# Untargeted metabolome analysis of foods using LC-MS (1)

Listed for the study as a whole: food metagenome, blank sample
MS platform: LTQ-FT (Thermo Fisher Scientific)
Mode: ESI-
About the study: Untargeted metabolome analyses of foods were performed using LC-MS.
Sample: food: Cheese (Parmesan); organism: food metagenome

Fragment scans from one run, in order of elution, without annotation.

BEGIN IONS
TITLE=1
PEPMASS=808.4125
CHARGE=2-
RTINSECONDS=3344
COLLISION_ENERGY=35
358.170 11
473.305 9
675.853 11
676.531 5
681.994 7
688.987 5
704.686 7
710.627 12
724.697 100
731.655 32
772.511 21
773.568 5
1015.435 6
1143.562 5
END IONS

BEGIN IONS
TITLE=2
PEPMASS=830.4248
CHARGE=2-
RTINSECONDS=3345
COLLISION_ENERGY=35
808.712 100
END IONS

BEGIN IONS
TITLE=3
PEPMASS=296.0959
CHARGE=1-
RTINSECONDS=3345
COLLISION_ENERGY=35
99.984 11
147.012 26
148.032 100
164.073 29
204.135 9
234.184 5
248.232 6
252.184 46
278.094 4
END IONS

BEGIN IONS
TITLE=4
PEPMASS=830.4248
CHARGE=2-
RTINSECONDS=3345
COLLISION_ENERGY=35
809.181 100
END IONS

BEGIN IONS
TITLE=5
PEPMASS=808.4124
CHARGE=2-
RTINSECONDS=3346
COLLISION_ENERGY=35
358.179 11
473.374 9
676.173 16
681.968 7
689.065 5
703.591 4
704.481 5
710.654 12
724.673 100
731.634 36
772.502 24
773.474 4
1143.580 4
END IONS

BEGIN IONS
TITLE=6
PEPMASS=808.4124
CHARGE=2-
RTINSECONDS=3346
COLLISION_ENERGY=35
358.220 14
473.321 12
604.501 5
676.109 20
682.012 12
682.669 4
689.096 8
703.593 5
704.571 13
710.706 16
724.513 100
725.153 54
731.641 48
732.614 6
734.090 5
772.521 40
773.584 9
799.670 4
1015.413 9
1143.522 7
1257.627 6
1352.656 6
END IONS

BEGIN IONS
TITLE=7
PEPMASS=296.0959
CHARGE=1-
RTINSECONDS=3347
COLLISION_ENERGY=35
99.894 13
146.935 20
147.961 100
164.003 30
204.110 10
234.145 6
248.173 6
252.084 38
278.116 5
END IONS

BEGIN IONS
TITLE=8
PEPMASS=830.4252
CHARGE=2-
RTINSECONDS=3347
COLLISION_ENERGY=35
809.193 100
END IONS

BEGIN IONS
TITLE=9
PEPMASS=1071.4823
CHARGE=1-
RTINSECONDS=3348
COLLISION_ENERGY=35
519.406 6
630.373 9
700.364 21
813.541 6
890.429 100
END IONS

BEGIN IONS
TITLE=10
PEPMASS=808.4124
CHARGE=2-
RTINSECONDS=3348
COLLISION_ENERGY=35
358.232 9
473.313 7
604.473 5
675.925 5
682.167 7
688.972 5
704.739 7
710.578 10
724.688 100
731.469 22
732.076 9
772.537 23
773.497 5
1015.425 4
1143.586 4
END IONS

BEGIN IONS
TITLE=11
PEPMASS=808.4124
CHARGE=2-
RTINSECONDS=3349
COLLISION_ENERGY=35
358.166 12
473.276 10
604.495 4
676.191 15
682.114 9
689.101 5
703.627 6
704.574 6
710.585 11
724.667 100
725.548 11
731.666 36
732.554 6
772.476 22
773.509 7
1015.416 7
1143.614 6
1352.593 4
END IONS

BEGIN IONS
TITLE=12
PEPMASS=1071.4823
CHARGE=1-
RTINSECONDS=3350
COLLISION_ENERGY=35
519.391 5
630.313 10
700.371 24
813.373 6
890.394 100
END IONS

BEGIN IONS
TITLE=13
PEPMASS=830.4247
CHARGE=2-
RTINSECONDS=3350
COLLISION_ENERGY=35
809.313 100
END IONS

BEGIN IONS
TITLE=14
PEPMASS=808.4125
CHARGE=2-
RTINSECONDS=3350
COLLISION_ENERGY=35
358.193 10
473.292 9
675.929 10
676.777 5
681.885 8
682.498 5
689.433 5
703.823 4
705.269 5
710.692 11
724.699 100
725.612 13
731.744 34
732.648 5
772.582 20
773.613 9
1015.366 4
1143.572 6
END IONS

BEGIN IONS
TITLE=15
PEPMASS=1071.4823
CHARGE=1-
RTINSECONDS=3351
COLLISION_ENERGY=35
440.297 6
519.311 6
630.393 14
631.368 6
700.380 30
701.361 19
813.500 6
814.573 5
890.436 100
891.474 95
965.515 4
END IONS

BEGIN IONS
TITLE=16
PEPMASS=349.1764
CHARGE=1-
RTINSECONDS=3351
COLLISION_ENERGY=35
130.173 10
147.000 15
164.037 100
165.062 14
166.104 6
183.070 7
184.065 16
201.117 9
218.063 19
233.202 6
277.253 5
305.270 25
306.324 8
END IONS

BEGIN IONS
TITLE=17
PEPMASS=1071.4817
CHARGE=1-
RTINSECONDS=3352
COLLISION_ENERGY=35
519.374 5
630.348 10
700.357 22
813.504 6
890.414 100
END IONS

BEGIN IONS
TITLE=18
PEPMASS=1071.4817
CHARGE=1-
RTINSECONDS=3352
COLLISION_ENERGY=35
519.346 7
630.428 9
700.366 28
701.426 17
813.458 6
890.433 100
891.448 78
END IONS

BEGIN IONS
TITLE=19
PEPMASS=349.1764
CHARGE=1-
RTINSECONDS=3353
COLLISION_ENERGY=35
130.058 13
147.013 16
164.053 100
165.057 11
166.052 6
183.134 7
184.070 16
201.075 10
218.071 21
233.160 7
277.189 5
305.212 26
306.296 6
END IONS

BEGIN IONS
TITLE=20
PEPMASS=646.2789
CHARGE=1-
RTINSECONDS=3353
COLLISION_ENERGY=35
296.130 10
349.229 100
END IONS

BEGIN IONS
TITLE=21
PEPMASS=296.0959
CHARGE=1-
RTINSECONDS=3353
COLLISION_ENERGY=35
99.987 13
147.016 20
147.958 100
149.104 11
160.040 10
163.976 27
165.116 6
204.149 11
205.068 4
234.126 19
235.159 6
248.180 14
249.202 4
252.099 31
253.195 12
278.096 7
END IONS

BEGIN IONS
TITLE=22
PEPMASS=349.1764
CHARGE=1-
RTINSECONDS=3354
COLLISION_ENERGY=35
130.070 14
147.016 15
164.069 100
166.048 8
183.036 6
184.007 16
201.134 10
218.048 25
233.181 7
277.155 5
305.196 30
END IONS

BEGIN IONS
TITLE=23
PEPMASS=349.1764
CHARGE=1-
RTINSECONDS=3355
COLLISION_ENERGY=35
130.030 15
147.025 15
164.038 100
165.079 13
166.097 7
183.088 5
184.079 16
201.083 9
218.056 23
219.208 5
233.196 6
277.169 6
305.205 23
306.275 6
END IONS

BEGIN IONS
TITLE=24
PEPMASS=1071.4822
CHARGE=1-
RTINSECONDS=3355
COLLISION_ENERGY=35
519.413 5
630.382 10
700.395 30
701.406 15
813.503 6
890.449 100
891.485 73
END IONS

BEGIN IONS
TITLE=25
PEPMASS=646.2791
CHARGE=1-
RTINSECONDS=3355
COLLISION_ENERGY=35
296.149 10
349.234 100
END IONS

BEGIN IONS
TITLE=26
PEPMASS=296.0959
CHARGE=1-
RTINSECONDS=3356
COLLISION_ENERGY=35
100.008 12
147.018 18
147.971 100
148.975 9
160.021 14
164.009 30
186.183 8
204.091 11
205.096 5
230.191 5
234.105 25
235.156 6
248.118 23
252.097 33
253.195 12
278.111 7
END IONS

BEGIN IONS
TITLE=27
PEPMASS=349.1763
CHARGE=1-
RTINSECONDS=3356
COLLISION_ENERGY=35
130.065 19
146.901 18
164.008 100
166.094 5
183.050 7
184.033 14
200.236 5
201.197 9
218.056 30
233.155 5
277.209 8
305.259 32
END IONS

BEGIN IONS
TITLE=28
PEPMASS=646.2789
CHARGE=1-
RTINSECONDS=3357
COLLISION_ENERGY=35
296.064 12
349.245 100
END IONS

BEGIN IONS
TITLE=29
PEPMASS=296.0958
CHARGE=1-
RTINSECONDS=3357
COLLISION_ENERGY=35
99.988 13
146.997 21
148.062 100
149.102 8
160.068 15
164.088 31
165.104 4
186.040 10
204.042 12
205.163 7
230.157 5
234.114 35
235.202 7
248.046 26
249.202 5
252.082 36
253.093 13
278.169 7
END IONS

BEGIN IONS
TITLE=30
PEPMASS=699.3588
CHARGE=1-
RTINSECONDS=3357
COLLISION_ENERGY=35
349.229 100
402.128 4
681.453 4
END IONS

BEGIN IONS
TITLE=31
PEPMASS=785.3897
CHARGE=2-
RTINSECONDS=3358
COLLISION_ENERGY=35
300.194 53
397.354 31
586.456 5
606.785 4
647.465 4
648.839 9
652.544 4
661.494 10
721.192 5
723.676 17
728.925 7
732.619 55
739.168 5
755.014 5
767.913 8
776.478 29
777.109 18
831.700 6
836.478 6
893.507 9
1067.686 4
1164.663 6
1167.654 5
1173.616 99
1174.658 50
1270.597 100
1271.611 45
END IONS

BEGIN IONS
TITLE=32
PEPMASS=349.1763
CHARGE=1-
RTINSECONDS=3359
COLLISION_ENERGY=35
130.031 19
147.015 20
164.002 100
166.135 8
183.051 8
184.121 17
200.077 7
201.164 8
218.056 42
233.199 7
277.193 8
305.234 27
END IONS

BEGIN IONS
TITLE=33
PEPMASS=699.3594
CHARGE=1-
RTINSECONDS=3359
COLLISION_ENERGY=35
349.316 100
END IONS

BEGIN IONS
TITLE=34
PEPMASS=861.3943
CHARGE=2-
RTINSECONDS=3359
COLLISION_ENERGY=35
530.015 8
717.142 40
723.115 20
726.048 15
731.830 28
732.507 16
741.090 42
837.289 19
837.900 15
843.644 20
846.633 20
935.428 5
992.612 6
993.486 6
1060.319 5
1434.601 21
1435.546 16
1446.672 7
1447.624 5
1464.533 100
1465.552 87
1466.707 8
END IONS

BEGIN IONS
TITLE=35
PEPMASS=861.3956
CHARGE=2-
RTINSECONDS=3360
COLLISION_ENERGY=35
529.937 5
717.050 31
722.950 11
725.866 9
732.041 27
740.856 22
741.482 8
837.558 15
843.539 19
846.583 15
935.486 7
992.512 9
1060.560 5
1434.622 27
1435.686 7
1446.570 11
1464.589 100
1465.679 40
END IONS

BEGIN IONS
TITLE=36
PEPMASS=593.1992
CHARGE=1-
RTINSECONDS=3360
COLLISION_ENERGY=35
296.207 100
END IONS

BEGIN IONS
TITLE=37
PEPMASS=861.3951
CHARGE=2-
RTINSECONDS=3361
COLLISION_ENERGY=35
530.040 9
717.093 37
722.883 7
723.499 8
725.797 10
726.556 9
732.132 27
741.135 50
837.593 23
843.541 21
844.469 5
846.824 23
935.522 7
992.479 6
993.661 5
1060.563 4
1434.583 21
1435.624 26
1446.602 12
1447.629 6
1464.597 100
1465.577 76
1466.594 11
END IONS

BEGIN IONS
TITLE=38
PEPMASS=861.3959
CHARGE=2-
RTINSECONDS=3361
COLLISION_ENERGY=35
716.836 22
717.467 6
723.120 13
725.790 7
731.838 18
741.115 34
749.485 4
837.566 13
843.419 14
846.482 16
935.359 9
992.473 7
1060.524 5
1434.591 20
1435.680 9
1446.535 10
1447.664 4
1464.609 100
1465.645 36
END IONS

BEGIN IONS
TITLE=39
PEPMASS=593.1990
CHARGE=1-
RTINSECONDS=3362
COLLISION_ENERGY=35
296.135 100
END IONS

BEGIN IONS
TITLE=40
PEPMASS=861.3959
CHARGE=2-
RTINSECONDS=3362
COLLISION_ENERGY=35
530.065 4
717.109 34
718.016 8
723.209 17
726.132 11
732.159 30
733.006 5
741.163 39
742.057 7
837.638 25
843.580 16
846.396 14
847.196 18
935.479 6
992.593 7
993.547 5
1060.506 5
1061.602 4
1434.686 23
1435.648 15
1436.631 6
1446.489 7
1447.582 6
1464.621 100
1465.640 68
1466.590 26
END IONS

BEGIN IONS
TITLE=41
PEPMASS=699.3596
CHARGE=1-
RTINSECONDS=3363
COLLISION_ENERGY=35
349.314 100
402.294 5
END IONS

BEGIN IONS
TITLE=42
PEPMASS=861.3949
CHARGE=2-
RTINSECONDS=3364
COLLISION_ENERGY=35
441.414 6
529.727 6
530.409 4
717.104 31
723.222 17
725.834 4
726.470 5
732.080 26
741.136 49
837.642 19
843.663 19
846.390 13
846.993 18
935.530 6
992.505 7
993.504 7
1060.592 5
1061.441 5
1434.548 20
1435.635 17
1446.553 9
1447.706 7
1464.568 100
1465.567 71
1466.593 9
END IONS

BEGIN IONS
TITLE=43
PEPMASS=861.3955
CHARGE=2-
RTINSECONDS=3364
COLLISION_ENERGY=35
441.269 4
529.836 7
716.880 19
717.566 7
723.107 15
725.945 6
731.957 22
740.992 27
741.593 6
837.352 12
838.031 7
843.288 9
843.987 7
846.492 16
935.468 7
992.443 6
1060.555 4
1434.673 24
1435.730 9
1446.503 8
1464.600 100
1465.720 25
END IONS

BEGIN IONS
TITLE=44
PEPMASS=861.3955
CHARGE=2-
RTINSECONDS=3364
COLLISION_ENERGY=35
530.011 7
717.100 34
718.073 8
723.135 13
725.788 5
726.574 4
732.105 39
733.001 5
741.195 45
742.015 5
837.621 21
843.577 28
844.403 6
846.491 21
847.265 20
935.513 6
936.512 4
992.512 7
993.674 5
1060.589 5
1434.601 22
1435.608 18
1436.644 8
1446.577 9
1447.601 7
1464.570 100
1465.614 76
1466.646 30
END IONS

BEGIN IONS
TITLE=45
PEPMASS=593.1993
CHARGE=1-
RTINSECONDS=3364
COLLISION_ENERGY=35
296.140 100
END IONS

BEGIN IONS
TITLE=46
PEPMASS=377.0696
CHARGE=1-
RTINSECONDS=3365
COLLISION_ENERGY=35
297.131 100
END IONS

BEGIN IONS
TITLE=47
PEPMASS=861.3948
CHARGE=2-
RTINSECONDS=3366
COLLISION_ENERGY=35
529.862 5
717.124 32
722.925 7
723.691 13
726.007 9
732.147 31
741.091 42
742.019 5
837.397 12
838.122 13
843.311 10
844.060 12
846.751 27
847.524 5
935.416 6
992.491 8
1434.587 23
1435.662 16
1436.657 7
1446.673 5
1447.693 7
1464.577 100
1465.626 74
1466.605 28
END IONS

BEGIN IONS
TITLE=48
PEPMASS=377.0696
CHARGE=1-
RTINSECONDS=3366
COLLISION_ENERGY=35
297.148 100
END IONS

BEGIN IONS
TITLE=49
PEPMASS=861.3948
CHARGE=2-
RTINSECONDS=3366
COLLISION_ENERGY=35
717.462 32
718.216 9
723.510 20
726.351 8
732.376 23
733.094 14
741.328 38
742.185 11
749.823 4
837.887 20
838.513 14
844.061 20
846.947 19
847.622 15
936.532 5
993.513 5
1061.559 4
1434.719 5
1435.591 23
1436.627 13
1447.621 7
1448.622 4
1464.843 30
1465.638 100
1466.620 49
1467.683 13
END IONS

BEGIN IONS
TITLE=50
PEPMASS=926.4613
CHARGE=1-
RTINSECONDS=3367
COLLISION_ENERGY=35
413.358 13
415.302 4
510.351 7
810.575 8
811.482 100
908.484 7
END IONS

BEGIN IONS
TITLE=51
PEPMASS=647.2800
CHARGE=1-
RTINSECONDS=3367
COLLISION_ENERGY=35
296.230 17
297.282 8
322.002 5
349.243 95
350.303 100
603.369 4
628.977 7
END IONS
